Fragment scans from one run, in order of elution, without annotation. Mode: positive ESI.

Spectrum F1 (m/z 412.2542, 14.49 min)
strong (>30%): 109.1012 163.0733 175.0751 189.1264 191.1053 243.1345 299.1980 317.2131 359.2196
medium (5-30%): 81.0695 95.0855 107.0857 109.0652 161.1346 171.1181 181.0830 219.1335 231.1380 271.2032 281.1900 300.1984 331.2262

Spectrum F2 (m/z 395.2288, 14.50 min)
strong (>30%): 109.1013 175.0760 189.1268 191.1066 299.2014
medium (5-30%): 81.0702 95.0849 105.0694 107.0844 109.0641 110.1048 119.0855 147.0809 161.0958 161.1328 163.0743 171.1179 231.1399 243.1363 271.2031 281.1896 317.2115

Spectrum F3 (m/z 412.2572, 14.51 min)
strong (>30%): 109.1001 161.1309 163.0767 175.0750 191.1085 299.2013 359.2180
medium (5-30%): 81.0715 105.0701 107.0866 109.0639 111.0812 161.0952 171.1171 189.0874 189.1276 231.1349 243.1375 271.2075 281.1920 317.2146 331.2288

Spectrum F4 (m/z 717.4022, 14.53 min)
strong (>30%): 297.1824 313.1802 315.1948 331.1888 349.2050 350.2044
medium (5-30%): 107.0875 141.0891 255.1398 269.1934 295.1688 295.2286 298.1943 314.1869 316.1991 332.1948 333.2081 347.1849 351.1976 663.4072 681.3885 699.4047

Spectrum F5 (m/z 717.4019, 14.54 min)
strong (>30%): 297.1840 313.1797 315.1938 331.1900 349.2025
medium (5-30%): 107.0847 109.0632 191.1026 255.1359 269.1907 285.1807 291.1622 295.1680 298.1849 316.1985 332.1969 333.2086 350.2035 351.1834 664.3941 681.4006 682.3896

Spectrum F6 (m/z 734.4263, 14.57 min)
strong (>30%): 315.1989 331.1933 349.2027
medium (5-30%): 109.0974 123.0797 233.1203 267.1232 273.1689 291.1572 297.1846 313.1825 314.1958 316.1908 332.1973 333.2138 350.2139 473.2811 663.3383 663.4062 681.3987 682.4393 699.4249

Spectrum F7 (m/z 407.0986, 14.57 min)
strong (>30%): 121.0298 167.0346 287.0913
medium (5-30%): 109.0931 121.0884 122.0281 147.0398 175.1608 207.1305 245.0799 286.2164 288.0866
weak (<5%): 105.0343 270.1180

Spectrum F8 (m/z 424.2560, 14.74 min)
strong (>30%): 107.0867 109.0629 135.1169 147.1166 159.1161 187.1106 205.1203 269.1871 279.1776 297.1873 333.2057
medium (5-30%): 121.0998 125.0919 145.1048 163.0778 187.1475 189.1311 251.1793 270.1980 287.2002 298.1841 315.1909

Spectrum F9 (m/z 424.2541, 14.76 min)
strong (>30%): 107.0847 135.1173 159.1154 187.1115 205.1237 269.1878 279.1752 297.1858 333.2023
medium (5-30%): 81.0700 93.0704 109.0642 109.1013 145.0977 147.1157 161.1310 189.1228 191.1071 251.1761 287.2028 298.1852 315.1942

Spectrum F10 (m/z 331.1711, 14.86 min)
strong (>30%): 81.0700 107.0859 109.0991 135.1155 159.1138 187.1123
medium (5-30%): 91.0548 93.0703 95.0860 105.0703 109.0670 119.0858 121.0997 131.0845 133.0991 149.1293 157.1000 161.1371 163.0733 187.1463 251.1762 269.1907

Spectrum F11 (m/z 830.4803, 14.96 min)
strong (>30%): 333.2041 334.2025
medium (5-30%): 297.2022 315.1982 407.2421 424.2697
weak (<5%): 331.2063 399.2831

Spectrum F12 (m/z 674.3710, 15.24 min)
strong (>30%): 289.1436 307.1534 333.2038
medium (5-30%): 163.1241 205.1281 233.1097 243.1362 249.1086 253.1367 261.1446 271.1312 290.1456 291.1421 297.1871 308.1564 313.1886 315.1917 319.0546 333.2527 334.2169 372.1938 621.3129

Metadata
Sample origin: Eremophila exilifolia
Mass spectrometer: micrOTOF-Q II
Sample: material: leaf extract; setting: eremean; phylogenetic clade: h
Title: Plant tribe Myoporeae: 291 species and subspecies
